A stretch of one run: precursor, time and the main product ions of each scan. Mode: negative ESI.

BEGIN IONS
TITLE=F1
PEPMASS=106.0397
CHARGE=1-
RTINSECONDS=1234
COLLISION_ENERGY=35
62.0119 6
64.0179 83
65.0131 139
65.9973 8
79.0290 15
87.9238 14
102.1099 6
106.0396 999
END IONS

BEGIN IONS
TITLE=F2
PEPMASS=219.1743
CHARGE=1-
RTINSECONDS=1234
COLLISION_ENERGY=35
55.4208 10
173.2148 12
219.1745 999
END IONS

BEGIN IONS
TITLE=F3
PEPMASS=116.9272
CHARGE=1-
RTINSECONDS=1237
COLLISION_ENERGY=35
60.9917 9
73.0281 33
90.0083 20
99.9244 212
116.9271 999
END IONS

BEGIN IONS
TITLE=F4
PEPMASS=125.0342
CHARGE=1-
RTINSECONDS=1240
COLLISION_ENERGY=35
65.9970 150
67.0287 427
82.0283 137
96.0080 84
125.0344 999
END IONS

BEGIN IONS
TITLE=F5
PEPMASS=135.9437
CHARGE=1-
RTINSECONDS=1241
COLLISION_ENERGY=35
95.0237 59
96.0314 90
106.0398 65
109.0393 53
109.9406 999
118.0394 50
135.9437 689
END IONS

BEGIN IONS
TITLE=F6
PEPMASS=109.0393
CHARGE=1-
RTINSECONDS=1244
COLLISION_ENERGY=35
53.7953 113
54.9037 133
63.2175 138
66.1179 131
68.0127 999
71.4756 129
83.0488 245
91.1849 167
END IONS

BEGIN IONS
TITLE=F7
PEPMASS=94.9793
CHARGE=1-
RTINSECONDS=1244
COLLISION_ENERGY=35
76.9686 999
94.9794 539
END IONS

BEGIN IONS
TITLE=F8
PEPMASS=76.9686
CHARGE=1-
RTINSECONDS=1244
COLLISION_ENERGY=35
58.9705 43
59.9839 27
76.9686 999
END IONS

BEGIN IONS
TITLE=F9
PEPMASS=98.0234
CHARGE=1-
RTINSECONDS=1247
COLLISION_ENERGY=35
58.5352 15
62.2999 14
64.3580 15
70.0284 25
72.0963 17
84.1707 17
85.3256 18
98.0233 999
END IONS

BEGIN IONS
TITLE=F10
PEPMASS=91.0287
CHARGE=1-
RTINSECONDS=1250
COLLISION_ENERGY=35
64.0178 32
74.9893 501
75.9608 86
91.0287 999
END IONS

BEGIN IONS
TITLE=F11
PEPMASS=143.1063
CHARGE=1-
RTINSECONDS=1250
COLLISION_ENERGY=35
63.8930 38
73.0279 39
90.9198 40
99.0438 78
99.9334 41
116.0239 86
143.1063 999
END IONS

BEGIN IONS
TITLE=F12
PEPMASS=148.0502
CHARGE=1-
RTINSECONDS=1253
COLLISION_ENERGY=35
65.0133 388
81.0447 278
81.8785 256
91.1140 247
105.0435 241
106.0395 999
107.0234 333
122.0236 399
122.0347 555
127.0651 269
END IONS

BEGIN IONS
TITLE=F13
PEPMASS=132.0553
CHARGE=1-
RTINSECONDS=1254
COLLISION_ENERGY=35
62.9433 151
65.0129 456
67.0284 195
68.0243 180
86.9436 165
91.0286 649
92.0322 212
106.0398 999
106.0467 176
115.0023 351
115.9190 267
END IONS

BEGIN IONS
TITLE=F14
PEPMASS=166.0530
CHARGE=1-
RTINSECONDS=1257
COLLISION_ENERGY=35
79.9559 387
80.9637 26
166.0531 999
END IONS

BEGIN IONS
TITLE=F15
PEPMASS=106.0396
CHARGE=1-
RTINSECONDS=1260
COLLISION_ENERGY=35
64.0179 87
65.0131 146
79.0288 10
87.9239 10
106.0397 999
END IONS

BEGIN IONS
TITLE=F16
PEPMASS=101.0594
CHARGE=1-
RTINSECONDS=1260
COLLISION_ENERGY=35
52.0334 11
55.9152 9
56.9944 42
60.9917 32
66.0296 10
90.9403 11
101.0594 999
END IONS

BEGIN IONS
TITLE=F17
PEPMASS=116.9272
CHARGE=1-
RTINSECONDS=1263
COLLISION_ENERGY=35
73.0281 40
90.0083 20
99.9244 215
116.9271 999
END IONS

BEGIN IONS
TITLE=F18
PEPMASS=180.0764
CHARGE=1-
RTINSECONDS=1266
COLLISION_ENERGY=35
52.9949 815
59.5603 992
71.1726 819
114.6105 903
152.7104 999
END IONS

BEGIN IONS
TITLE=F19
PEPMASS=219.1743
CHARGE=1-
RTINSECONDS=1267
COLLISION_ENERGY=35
123.8990 11
219.1745 999
END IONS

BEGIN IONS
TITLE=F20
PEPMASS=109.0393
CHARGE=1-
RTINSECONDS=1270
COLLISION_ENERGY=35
56.7087 107
61.2932 98
68.0127 999
85.7656 108
END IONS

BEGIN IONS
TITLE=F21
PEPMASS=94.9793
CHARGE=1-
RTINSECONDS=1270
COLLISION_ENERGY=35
76.9686 999
94.9793 520
END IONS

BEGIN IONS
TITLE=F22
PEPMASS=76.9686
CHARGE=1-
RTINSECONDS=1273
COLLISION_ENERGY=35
58.9705 43
59.9659 6
59.9839 40
76.9686 999
END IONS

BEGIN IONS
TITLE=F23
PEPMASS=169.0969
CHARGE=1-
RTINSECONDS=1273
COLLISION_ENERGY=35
57.0087 31
71.0125 113
125.0958 92
125.8971 32
142.0391 38
169.0971 999
END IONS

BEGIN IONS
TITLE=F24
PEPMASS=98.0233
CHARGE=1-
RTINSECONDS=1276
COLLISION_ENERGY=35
64.0543 12
70.0284 36
71.0583 12
80.0241 19
98.0234 999
END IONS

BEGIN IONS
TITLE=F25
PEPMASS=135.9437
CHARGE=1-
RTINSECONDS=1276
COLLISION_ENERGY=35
65.0131 43
67.0287 49
95.0236 67
96.0317 105
106.0396 88
109.0392 114
109.9406 999
135.9436 631
END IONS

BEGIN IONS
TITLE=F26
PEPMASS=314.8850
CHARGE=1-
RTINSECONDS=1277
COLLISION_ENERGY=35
274.8923 131
296.8745 903
314.8842 999
END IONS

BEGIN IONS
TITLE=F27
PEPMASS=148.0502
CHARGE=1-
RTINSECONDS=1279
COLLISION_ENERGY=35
61.0083 275
63.9478 282
65.0130 289
65.9971 303
106.0396 999
121.0281 343
122.0233 629
122.0346 655
125.8360 349
137.1032 385
END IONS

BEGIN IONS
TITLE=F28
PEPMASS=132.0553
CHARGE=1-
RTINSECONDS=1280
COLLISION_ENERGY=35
58.8905 178
65.0131 614
82.0394 263
91.0288 999
92.0241 242
92.0319 289
106.0396 902
106.0466 215
115.9196 484
END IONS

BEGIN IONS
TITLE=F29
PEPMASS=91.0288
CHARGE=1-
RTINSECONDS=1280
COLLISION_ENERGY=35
64.0179 31
65.0133 23
74.9894 384
75.9608 45
91.0288 999
END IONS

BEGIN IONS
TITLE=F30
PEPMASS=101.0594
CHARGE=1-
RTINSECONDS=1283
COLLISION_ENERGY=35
51.2140 806
51.2677 962
55.3492 895
64.5968 861
91.1835 999
97.6939 959
END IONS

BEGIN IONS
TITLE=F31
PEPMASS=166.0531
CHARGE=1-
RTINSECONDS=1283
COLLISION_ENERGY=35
79.9559 403
80.9638 33
166.0530 999
END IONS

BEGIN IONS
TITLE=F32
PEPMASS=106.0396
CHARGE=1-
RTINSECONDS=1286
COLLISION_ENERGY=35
64.0179 87
65.0131 152
65.9970 6
79.0289 8
106.0397 999
END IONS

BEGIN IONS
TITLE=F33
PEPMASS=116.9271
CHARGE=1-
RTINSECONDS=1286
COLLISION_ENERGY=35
60.9918 9
73.0280 42
90.0084 22
99.9244 207
116.9271 999
END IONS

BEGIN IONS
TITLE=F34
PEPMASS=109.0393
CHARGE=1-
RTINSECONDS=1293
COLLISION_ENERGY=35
65.0728 73
65.9972 88
68.0127 999
84.0080 88
END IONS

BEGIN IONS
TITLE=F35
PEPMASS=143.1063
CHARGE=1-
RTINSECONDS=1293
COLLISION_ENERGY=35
95.9364 50
99.0435 112
101.0708 64
122.8376 43
143.1064 999
END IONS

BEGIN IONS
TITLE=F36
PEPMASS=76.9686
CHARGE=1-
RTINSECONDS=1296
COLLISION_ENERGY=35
58.9706 35
59.9659 9
59.9839 44
76.9686 999
END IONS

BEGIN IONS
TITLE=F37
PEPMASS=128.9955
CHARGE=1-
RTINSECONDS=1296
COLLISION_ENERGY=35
58.9925 707
64.9762 30
68.9943 656
85.0282 91
128.9955 999
END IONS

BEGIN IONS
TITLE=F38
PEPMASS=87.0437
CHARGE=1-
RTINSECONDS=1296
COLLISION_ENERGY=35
58.2388 52
77.8308 52
79.3522 49
87.0438 999
END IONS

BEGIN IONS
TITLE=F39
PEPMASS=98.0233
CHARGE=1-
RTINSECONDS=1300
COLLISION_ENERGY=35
70.0284 24
70.0667 13
78.0005 15
80.0240 20
98.0234 999
END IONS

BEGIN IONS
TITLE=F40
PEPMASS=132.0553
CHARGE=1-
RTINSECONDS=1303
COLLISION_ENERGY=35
64.0177 243
65.0131 636
71.0124 267
85.0098 188
85.9646 207
91.0286 796
92.0238 266
92.0321 340
106.0397 999
115.0016 210
115.9191 322
END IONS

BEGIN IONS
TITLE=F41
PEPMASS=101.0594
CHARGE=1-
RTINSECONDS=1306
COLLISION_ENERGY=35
56.9945 63
60.9916 27
85.6160 11
101.0594 999
END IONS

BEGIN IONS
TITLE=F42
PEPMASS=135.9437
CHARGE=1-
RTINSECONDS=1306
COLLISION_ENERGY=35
65.0130 49
95.0240 57
96.0316 88
106.0398 79
109.0394 111
109.9406 999
118.0397 56
135.9438 685
END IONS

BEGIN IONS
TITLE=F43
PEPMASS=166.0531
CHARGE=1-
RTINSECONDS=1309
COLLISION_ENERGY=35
79.9559 371
80.9637 30
166.0530 999
END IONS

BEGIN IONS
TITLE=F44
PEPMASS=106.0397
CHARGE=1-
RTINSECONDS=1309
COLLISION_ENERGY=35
64.0179 84
65.0131 134
65.9972 7
79.0288 13
106.0396 999
END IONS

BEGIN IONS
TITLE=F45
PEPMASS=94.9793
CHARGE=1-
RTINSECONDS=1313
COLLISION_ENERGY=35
76.9686 999
94.9793 520
END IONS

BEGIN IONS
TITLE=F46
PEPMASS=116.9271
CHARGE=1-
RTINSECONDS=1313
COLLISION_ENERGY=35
73.0281 48
90.0084 25
99.9244 221
116.9271 999
END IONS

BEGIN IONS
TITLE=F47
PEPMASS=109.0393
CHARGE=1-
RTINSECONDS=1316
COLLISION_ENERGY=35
65.9969 78
68.0128 999
68.2677 75
83.0488 91
END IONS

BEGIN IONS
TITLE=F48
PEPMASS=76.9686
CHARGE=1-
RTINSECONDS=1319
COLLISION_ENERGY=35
58.9705 39
59.9658 8
59.9839 34
76.9686 999
END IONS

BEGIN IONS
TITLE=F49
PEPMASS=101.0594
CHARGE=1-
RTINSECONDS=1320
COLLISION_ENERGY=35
56.0704 916
57.6492 801
60.5971 890
79.2751 918
86.1528 999
99.4084 925
END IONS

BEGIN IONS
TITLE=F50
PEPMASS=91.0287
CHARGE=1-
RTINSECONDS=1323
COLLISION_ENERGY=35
64.0179 45
74.9894 392
75.9609 57
91.0288 999
END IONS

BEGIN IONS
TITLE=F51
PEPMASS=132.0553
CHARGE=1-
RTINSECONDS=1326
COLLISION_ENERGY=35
62.0598 227
65.0131 547
65.9971 280
67.0287 447
68.9943 217
82.0395 460
91.0287 839
92.0237 264
106.0396 999
106.0461 262
115.9192 353
124.8343 262
END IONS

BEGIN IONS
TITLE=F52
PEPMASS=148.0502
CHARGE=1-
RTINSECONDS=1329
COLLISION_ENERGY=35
65.9972 213
106.0396 999
107.0239 234
121.0507 275
122.0244 194
122.0348 509
END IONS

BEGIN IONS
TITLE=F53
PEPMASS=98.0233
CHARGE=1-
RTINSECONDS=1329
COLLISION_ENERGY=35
70.0284 26
79.5128 10
98.0234 999
END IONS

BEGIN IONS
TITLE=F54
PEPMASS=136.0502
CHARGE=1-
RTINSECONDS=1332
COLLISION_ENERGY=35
67.0288 51
81.0445 51
94.0398 48
95.0237 58
96.0316 98
106.0395 105
109.0392 90
109.9406 999
118.0398 60
136.0500 318
END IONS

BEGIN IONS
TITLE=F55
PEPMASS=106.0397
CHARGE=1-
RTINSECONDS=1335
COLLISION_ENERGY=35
64.0179 81
65.0131 138
65.9970 12
79.0288 12
106.0396 999
END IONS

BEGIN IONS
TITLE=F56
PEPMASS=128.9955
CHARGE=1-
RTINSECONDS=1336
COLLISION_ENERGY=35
57.0333 41
58.9925 804
68.9942 668
85.0280 118
85.0647 63
102.9075 45
111.0437 38
128.9955 999
END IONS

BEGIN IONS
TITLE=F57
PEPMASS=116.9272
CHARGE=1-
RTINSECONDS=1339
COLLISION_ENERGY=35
60.9918 11
73.0281 55
90.0084 33
99.9244 211
116.9272 999
END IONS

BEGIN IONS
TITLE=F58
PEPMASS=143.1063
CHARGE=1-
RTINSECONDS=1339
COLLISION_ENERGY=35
73.0279 61
85.0392 68
98.1109 41
99.0437 83
100.1073 40
101.0707 62
116.0237 84
143.1063 999
END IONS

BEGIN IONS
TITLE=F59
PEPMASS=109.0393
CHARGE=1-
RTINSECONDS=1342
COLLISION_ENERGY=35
54.9967 72
58.0282 66
68.0128 999
83.0123 85
83.0237 79
END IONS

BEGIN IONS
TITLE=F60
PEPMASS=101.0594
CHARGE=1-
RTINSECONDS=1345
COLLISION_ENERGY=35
56.9944 73
60.9916 55
73.0394 20
101.0594 999
END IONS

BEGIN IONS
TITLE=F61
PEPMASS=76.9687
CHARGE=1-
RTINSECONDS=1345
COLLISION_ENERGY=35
58.9705 34
59.9658 8
59.9839 50
76.9686 999
END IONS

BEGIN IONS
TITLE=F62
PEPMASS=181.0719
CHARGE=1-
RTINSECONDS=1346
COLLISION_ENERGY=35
50.0959 769
62.9958 754
63.8278 711
94.0038 999
135.3231 996
END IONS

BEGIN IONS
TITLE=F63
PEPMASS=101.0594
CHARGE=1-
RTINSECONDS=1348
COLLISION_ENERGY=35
54.6862 674
55.4596 773
59.0125 999
61.8901 742
81.1476 891
92.1340 876
END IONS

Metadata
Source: Mus musculus
MS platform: Thermo Q Exactive Orbitrap
Preparation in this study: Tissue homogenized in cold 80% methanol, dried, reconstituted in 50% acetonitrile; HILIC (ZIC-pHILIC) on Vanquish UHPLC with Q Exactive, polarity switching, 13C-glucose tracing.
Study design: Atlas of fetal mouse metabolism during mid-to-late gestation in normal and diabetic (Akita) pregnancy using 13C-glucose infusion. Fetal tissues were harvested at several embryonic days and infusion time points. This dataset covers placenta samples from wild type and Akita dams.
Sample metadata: method: HILIC, polarity switching, 13C-glucose tracing; material: placenta; genotype: wild type; chromatography: HILIC; SeQuant ZIC-HILIC (150 x 2.1mm,5um)
Dataset: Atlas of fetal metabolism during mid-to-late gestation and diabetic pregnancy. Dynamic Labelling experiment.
